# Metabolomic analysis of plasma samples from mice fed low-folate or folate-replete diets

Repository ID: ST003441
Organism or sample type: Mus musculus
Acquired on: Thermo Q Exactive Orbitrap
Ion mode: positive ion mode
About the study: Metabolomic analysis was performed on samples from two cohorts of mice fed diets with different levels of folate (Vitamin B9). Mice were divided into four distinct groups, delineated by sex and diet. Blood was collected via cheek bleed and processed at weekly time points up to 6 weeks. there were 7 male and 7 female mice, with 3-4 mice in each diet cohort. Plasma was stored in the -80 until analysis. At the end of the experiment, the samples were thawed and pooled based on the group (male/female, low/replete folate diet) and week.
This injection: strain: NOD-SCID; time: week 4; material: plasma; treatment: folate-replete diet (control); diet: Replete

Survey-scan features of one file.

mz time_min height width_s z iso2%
85.076 0.32 2.1e6 5 - -
149.023 0.36 1.7e6 9 - -
144.982 0.60 3.6e6 26 - -
146.980 0.60 1.7e6 16 - -
85.076 0.67 2.4e6 6 - -
146.980 0.77 1.6e6 10 - -
85.076 0.83 1.2e6 4 - -
125.071 1.07 2.8e6 69 - -
85.076 1.13 1.6e6 6 - -
85.076 1.23 1.2e6 5 - -
112.087 1.23 1.2e6 50 - -
144.982 1.29 3.8e6 47 - -
146.980 1.29 1.7e6 43 - -
85.076 1.35 1.6e6 4 - -
171.113 1.37 2.7e6 67 - -
627.534 1.52 3.8e6 8 1 11
904.589 1.52 3.3e6 8 1 19
869.370 1.52 2.3e6 8 1 -
887.563 1.52 1.7e6 9 1 24
84.283 1.52 1.3e6 5 - -
599.503 1.52 1.2e6 7 1 -
902.393 1.53 7.1e6 8 1 17
885.366 1.53 7.0e6 8 1 17
125.000 1.53 2.0e6 3 - -
84.284 1.55 1.3e7 6 - -
87.399 1.55 3.2e6 6 - -
84.283 1.55 3.1e6 6 - -
674.286 1.55 1.2e6 8 - -
832.583 1.57 2.0e7 16 1 -
830.568 1.57 6.9e6 10 1 -
804.552 1.57 6.1e6 15 1 -
854.567 1.57 2.6e6 13 1 -
578.436 1.57 2.0e6 7 2 -
636.477 1.57 1.9e6 8 2 -
549.416 1.57 1.9e6 8 2 -
86.949 1.57 1.8e6 6 - -
694.519 1.57 1.2e6 10 2 -
782.567 1.59 1.7e8 18 1 -
806.568 1.59 1.6e8 16 1 -
780.552 1.59 1.6e7 16 1 -
756.552 1.59 1.5e7 17 1 -
86.951 1.59 8.4e6 18 - -
89.618 1.59 8.3e6 7 - -
87.063 1.59 4.1e6 17 - -
89.729 1.59 4.0e6 10 - -
89.616 1.59 2.2e6 16 - -
607.457 1.59 2.1e6 8 2 -
89.842 1.59 1.8e6 15 - -
794.603 1.59 1.6e6 23 1 -
665.499 1.59 1.4e6 8 2 -
758.510 1.59 1.3e6 16 - -
744.553 1.59 1.3e6 23 - -
84.620 1.59 1.2e6 6 - -
860.612 1.59 1.1e6 16 1 -
858.596 1.59 1.0e6 10 - -
732.553 1.61 4.9e6 18 1 -
796.583 1.61 2.0e6 17 1 -
86.950 1.61 2.0e6 24 - -
770.566 1.61 1.1e6 21 1 -
773.587 1.63 1.8e6 24 - -
820.583 1.63 1.3e6 17 1 -
798.597 1.63 1.1e6 20 - -
782.643 1.63 1.1e6 9 - -
758.567 1.65 3.1e8 22 1 -
784.582 1.65 9.6e7 21 1 -
834.599 1.65 3.3e7 22 1 22
811.602 1.65 3.2e7 24 - -
84.284 1.65 1.6e7 18 - -
87.175 1.65 4.0e6 16 - -
125.000 1.65 3.6e6 8 - -
87.287 1.65 1.9e6 10 - -
768.587 1.65 1.7e6 18 1 26
92.732 1.65 1.6e6 17 - -
730.537 1.65 1.4e6 16 - -
792.587 1.65 1.3e6 18 - -
84.396 1.67 7.2e6 16 - -
701.557 1.67 2.4e6 23 1 -
310.310 1.67 1.5e6 15 - -
90.177 1.67 1.5e6 22 - -
703.573 1.69 4.6e6 25 1 -
772.583 1.69 3.7e6 26 - -
735.571 1.69 1.8e6 18 - -
800.614 1.69 1.4e6 36 - -
760.580 1.71 9.7e7 28 1 10
810.599 1.71 6.8e7 23 - -
282.279 1.71 3.9e7 14 1 2
812.612 1.71 1.9e7 26 1 16
90.066 1.71 3.2e6 21 - -
87.511 1.71 3.0e6 25 - -
263.237 1.71 2.4e6 13 1 -
758.495 1.71 1.8e6 22 - -
746.568 1.71 1.1e6 18 1 -
393.286 1.73 2.9e7 15 1 3
376.259 1.73 2.2e7 14 1 3
280.263 1.73 1.5e7 13 1 -
256.263 1.73 1.6e6 11 - -
265.252 1.73 1.0e6 9 - -
786.598 1.75 1.3e8 29 1 17
87.399 1.75 6.1e6 25 - -
84.508 1.75 3.3e6 22 - -
84.620 1.75 1.8e6 13 - -
838.627 1.75 1.7e6 30 1 -
279.232 1.75 1.4e6 13 - -
84.394 1.75 1.3e6 15 - -
321.242 1.75 1.1e6 8 - -
254.248 1.75 1.0e6 10 - -
552.403 1.76 3.6e6 22 - -
585.270 1.76 3.6e6 11 1 -
734.568 1.76 3.2e6 22 - -
85.076 1.76 1.6e6 15 - -
572.371 1.76 1.6e6 21 1 -
550.388 1.78 4.5e6 24 1 -
239.164 1.78 2.5e6 9 1 -
538.387 1.78 2.3e6 23 1 -
219.195 1.78 1.4e6 10 - -
299.139 1.78 1.2e6 10 - -
453.368 1.78 1.1e6 10 - -
568.339 1.80 6.9e7 21 1 -
184.073 1.80 3.0e7 32 1 -
570.353 1.80 6.3e6 22 1 -
548.373 1.80 4.7e6 22 1 -
526.293 1.80 2.7e6 20 - -
426.357 1.80 1.9e6 22 1 -
280.136 1.82 6.0e6 13 1 -
171.138 1.82 1.3e6 11 - -
524.412 1.82 1.1e6 22 - -
801.617 1.82 1.0e6 18 - -
543.328 1.84 1.8e6 23 - -
524.371 1.86 1.7e8 24 1 5
522.356 1.86 1.6e8 23 1 -
191.164 1.86 9.4e7 9 1 -
546.356 1.86 3.0e7 22 1 -
115.112 1.86 2.3e7 8 1 -
510.355 1.86 5.0e6 23 - -
502.293 1.86 3.4e6 17 1 -
228.196 1.86 2.2e6 20 - -
84.620 1.86 1.3e6 15 - -
553.406 1.86 1.0e6 24 - -
520.340 1.88 3.8e8 22 1 -
544.340 1.88 1.2e8 21 1 -
173.154 1.88 6.4e6 9 1 -
518.324 1.88 5.9e6 23 1 -
125.000 1.88 5.5e6 21 - -
117.091 1.88 3.8e6 9 - -
478.293 1.88 3.6e6 17 - -
496.378 1.88 3.0e6 22 1 -
208.191 1.88 2.7e6 9 - -
508.339 1.88 2.4e6 15 1 -
156.138 1.88 2.3e6 9 - -
400.342 1.88 2.0e6 17 - -
100.076 1.88 1.9e6 10 - -
158.154 1.88 1.1e6 6 - -
542.324 1.90 5.9e6 21 - -
502.329 1.90 1.2e6 16 - -
520.299 1.92 2.4e6 22 1 -
454.293 1.92 2.1e6 20 1 -
296.131 1.92 1.5e6 13 - -
496.340 1.94 4.6e8 22 1 5
494.324 1.94 1.8e7 20 1 -
482.324 1.94 3.1e6 22 - -
269.099 1.94 1.3e6 18 - -
991.671 1.96 2.4e6 16 - -
520.307 1.96 2.1e6 21 - -
84.508 1.96 2.0e6 23 - -
482.360 1.96 1.8e6 24 1 -
163.133 1.96 1.1e6 7 - -
149.023 1.97 2.2e6 59 - -
496.370 1.97 2.0e6 22 - -
520.373 1.97 1.5e6 22 - -
511.359 1.97 1.4e6 18 - -
237.148 1.97 1.4e6 14 - -
370.295 1.97 1.3e6 15 1 -
251.185 1.97 1.1e6 11 - -
73.065 1.99 5.9e6 3 - -
499.348 1.99 3.0e6 22 1 -
496.291 1.99 1.1e6 18 - -
468.308 2.01 2.2e6 17 1 -
992.674 2.01 1.2e6 21 - -
483.328 2.01 1.1e6 20 - -
149.117 2.03 2.5e7 6 1 -
131.107 2.03 3.6e6 7 - -
166.144 2.03 1.1e6 6 - -
125.000 2.05 3.3e6 13 - -
114.091 2.05 2.0e6 6 - -
179.128 2.05 1.0e6 8 - -
226.180 2.09 4.3e7 7 1 1
89.060 2.09 2.9e7 3 1 -
244.191 2.09 1.6e7 7 1 -
198.185 2.09 2.9e6 7 1 -
180.175 2.09 2.4e6 7 - -
193.143 2.09 1.4e6 7 - -
388.254 2.09 1.3e6 9 - -
200.128 2.09 1.2e6 6 - -
512.335 2.11 1.2e6 18 - -
208.170 2.11 1.1e6 8 - -
135.102 2.13 4.2e8 8 1 -
89.060 2.13 6.0e7 5 1 -
73.065 2.13 3.7e7 8 1 -
117.091 2.13 2.8e7 8 1 -
114.091 2.13 2.7e7 7 1 -
130.086 2.13 1.4e7 8 1 -
152.128 2.13 1.1e7 6 1 -
312.218 2.13 5.0e6 6 1 -
344.228 2.13 1.9e6 8 - -
91.075 2.13 1.6e6 7 - -
428.301 2.13 1.2e6 6 - -
311.222 2.13 1.0e6 8 - -
157.084 2.13 1.0e6 6 - -
212.165 2.17 4.4e6 6 - -
300.201 2.17 4.1e6 6 - -
283.175 2.17 4.0e6 7 1 -
346.222 2.17 3.1e6 8 1 -
230.175 2.17 1.3e6 5 - -
302.196 2.19 2.1e8 5 1 1
239.149 2.19 4.1e7 6 1 -
248.222 2.19 1.4e7 8 1 -
188.074 2.19 5.8e6 5 - -
256.175 2.19 4.9e6 6 1 -
222.058 2.19 2.8e6 5 - -
380.256 2.19 2.4e6 8 1 -
314.232 2.19 1.8e6 6 1 -
288.217 2.19 1.8e6 5 - -
265.164 2.19 1.7e6 5 - -
102.091 2.19 1.5e6 5 - -
827.748 2.21 1.3e7 16 3 -
218.102 2.21 1.1e7 19 1 -
833.423 2.21 5.1e6 19 3 -
130.050 2.21 4.5e6 16 1 -
172.060 2.21 2.0e6 14 - -
133.086 2.21 1.9e6 12 - -
310.201 2.21 1.7e6 5 1 -
198.149 2.21 1.6e6 5 - -
226.144 2.21 1.4e6 5 - -
286.201 2.21 1.1e6 7 - -
402.212 2.22 1.4e6 7 - -
195.123 2.28 1.4e7 14 1 -
247.166 2.28 2.6e6 22 - -
835.073 2.36 1.2e6 14 3 -
246.206 2.40 7.8e6 22 1 -
84.284 2.40 2.7e6 13 - -
176.038 2.42 1.0e6 27 - -
260.186 2.44 1.7e6 34 - -
144.982 2.46 3.5e6 22 - -
125.071 2.56 2.5e6 55 - -
151.097 2.61 6.4e6 15 1 -
84.285 2.69 2.2e6 26 - -
194.081 2.73 5.8e6 29 - -
144.982 2.75 4.0e6 20 - -
118.086 2.75 1.0e6 107 - -
202.180 2.85 1.2e8 19 1 -
123.055 2.85 1.1e6 4 - -
204.087 2.87 2.6e6 33 1 -
230.140 2.89 1.3e6 289 - -
136.039 2.99 2.1e6 5 - -
130.086 2.99 1.6e6 6 - -
123.055 3.03 7.4e7 12 1 -
154.050 3.07 3.8e6 12 1 -
136.039 3.09 2.9e6 8 1 -
835.073 3.09 1.1e6 99 - -
190.050 3.09 1.1e6 17 1 -
835.743 3.09 1.1e6 92 - -
247.108 3.11 1.9e6 18 1 -
89.060 3.13 1.0e6 35 - -
246.170 3.17 5.8e6 24 1 1
153.066 3.19 1.3e7 19 1 -
144.982 3.19 4.8e6 21 - -
170.118 3.19 1.3e6 27 - -
144.982 3.26 5.5e6 31 - -
148.097 3.28 1.5e6 14 1 -
130.086 3.30 4.0e6 18 1 -
125.071 3.30 2.6e6 60 - -
85.076 3.38 1.8e6 11 - -
84.285 3.40 1.2e6 10 - -
134.081 3.50 4.4e6 13 1 -
106.086 3.50 1.1e6 16 - -
116.071 3.52 1.6e6 13 1 -
84.284 3.58 1.1e6 7 - -
232.154 3.70 2.1e7 25 1 1
84.285 3.70 1.1e6 17 - -
168.066 3.86 1.2e6 14 1 -
144.982 4.06 4.3e6 27 - -
134.060 4.06 3.4e6 12 1 -
176.092 4.16 2.1e6 5 - -
125.071 4.20 2.5e6 24 - -
114.055 4.34 3.6e6 12 1 -
139.050 4.36 1.2e7 11 1 -
126.066 4.44 1.3e6 21 - -
114.055 4.46 3.1e6 8 - -
125.071 4.50 2.6e6 7 - -
85.076 4.50 1.4e6 5 - -
112.087 4.50 1.1e6 170 - -
144.982 4.52 4.7e6 21 - -
177.095 4.54 4.2e6 13 - -
89.060 4.59 1.0e6 59 - -
144.982 4.61 4.8e6 8 - -
125.071 4.61 2.6e6 26 - -
84.044 4.61 2.1e6 17 1 -
130.050 4.63 1.2e7 24 1 -
130.086 4.63 5.6e6 21 1 -
220.118 4.63 5.3e6 33 - -
159.065 4.63 1.4e6 24 1 -
176.092 4.65 7.2e7 24 1 1
258.170 4.65 1.2e7 13 1 1
166.072 4.65 1.6e6 18 1 -
101.060 4.65 1.0e6 183 - -
135.102 4.67 7.8e6 93 - -
114.066 4.69 6.0e7 14 1 -
117.085 4.69 2.8e7 14 1 -
115.070 4.69 2.8e6 6 - -
218.139 4.71 1.9e7 25 1 1
115.070 4.75 2.3e6 10 - -
124.087 4.81 3.7e6 188 - -
226.082 4.83 2.0e6 18 - -
162.076 4.83 1.8e6 15 1 -
128.101 4.95 2.4e6 7 - -
111.081 4.97 1.3e6 7 - -
118.065 5.01 1.8e6 9 1 -
166.086 5.05 8.9e7 19 1 -
120.081 5.05 8.5e7 19 1 -
229.155 5.05 3.5e6 24 - -
124.087 5.05 2.7e6 15 - -
103.054 5.05 1.5e6 18 1 -
129.105 5.07 4.6e7 19 - -
176.113 5.07 4.6e7 19 - -
175.110 5.07 3.5e6 19 - -
111.081 5.07 1.8e6 13 - -
882.774 5.07 1.5e6 19 3 -
149.060 5.07 1.4e6 19 1 9
131.049 5.07 1.3e6 20 - -
84.284 5.07 1.1e6 17 - -
128.101 5.09 3.2e6 5 - -
212.095 5.21 6.1e7 193 1 4
835.409 5.33 2.4e6 27 - -
834.426 5.33 1.9e6 45 - -
149.023 5.33 1.7e6 38 - -
836.076 5.33 1.0e6 26 - -
144.982 5.36 6.0e6 52 - -
146.980 5.36 2.7e6 164 1 -
112.051 5.38 7.7e6 14 1 7
835.073 5.38 1.7e6 21 - -
835.743 5.40 2.0e6 23 - -
573.314 5.40 1.7e6 34 1 9
125.071 5.46 2.5e6 45 - -
86.096 5.48 5.1e6 5 - -
139.119 5.52 3.7e6 6 - -
86.096 5.58 2.2e7 8 - -
102.066 5.62 1.3e6 10 - -
247.166 5.64 2.1e6 281 - -
262.165 5.64 1.5e6 25 - -
76.076 5.72 1.0e6 5 - -
132.102 5.74 6.7e7 18 1 1
86.096 5.76 3.3e7 7 - -
139.119 5.78 1.7e7 15 - -
92.110 5.78 6.6e6 15 - -
76.076 5.79 4.9e6 6 - -
871.446 5.81 1.9e6 15 3 -
76.076 5.89 6.9e6 9 - -
204.201 5.89 1.2e6 8 - -
172.170 5.89 1.1e6 23 1 -
137.046 5.93 2.3e6 5 - -
834.426 5.93 1.8e6 38 - -
205.121 5.93 1.1e6 8 - -
135.102 5.95 6.8e6 13 - -
202.119 5.95 2.7e6 18 - -
829.084 5.95 2.2e6 34 - -
233.915 5.95 2.0e6 41 1 -
204.123 5.97 3.5e8 17 1 1
85.028 5.97 2.9e6 17 1 -
835.074 5.97 1.9e6 25 3 -
144.102 5.97 1.2e6 36 - -
204.199 6.01 1.1e6 8 1 -
76.076 6.02 4.5e6 6 - -
204.115 6.02 2.1e6 20 1 -
145.050 6.02 1.7e6 18 - -
162.076 6.04 1.1e7 15 1 -
130.050 6.04 2.4e6 14 - -
168.090 6.04 1.1e6 15 - -
116.071 6.04 1.1e6 14 - -
124.087 6.12 3.2e6 58 - -
86.096 6.14 3.6e7 7 1 -
118.052 6.14 1.2e6 7 - -
139.119 6.16 2.3e7 10 - -
118.082 6.16 3.1e6 8 - -
118.083 6.16 2.1e6 6 - -
118.092 6.16 1.0e6 14 - -
86.096 6.18 3.6e7 3 1 -
92.110 6.18 1.1e7 16 - -
118.053 6.18 1.3e6 8 - -
559.150 6.20 3.4e6 14 1 -
118.086 6.22 3.7e8 14 1 -
137.046 6.22 1.0e8 17 1 -
119.090 6.22 2.1e7 14 1 -
235.165 6.22 2.4e6 12 1 -
138.043 6.22 1.4e6 17 1 -
86.096 6.24 2.9e7 7 - -
291.070 6.24 9.9e6 19 1 2
135.102 6.24 7.7e6 13 - -
269.088 6.26 1.3e7 20 1 1
307.044 6.26 4.0e6 20 - -
118.052 6.26 1.5e6 7 - -
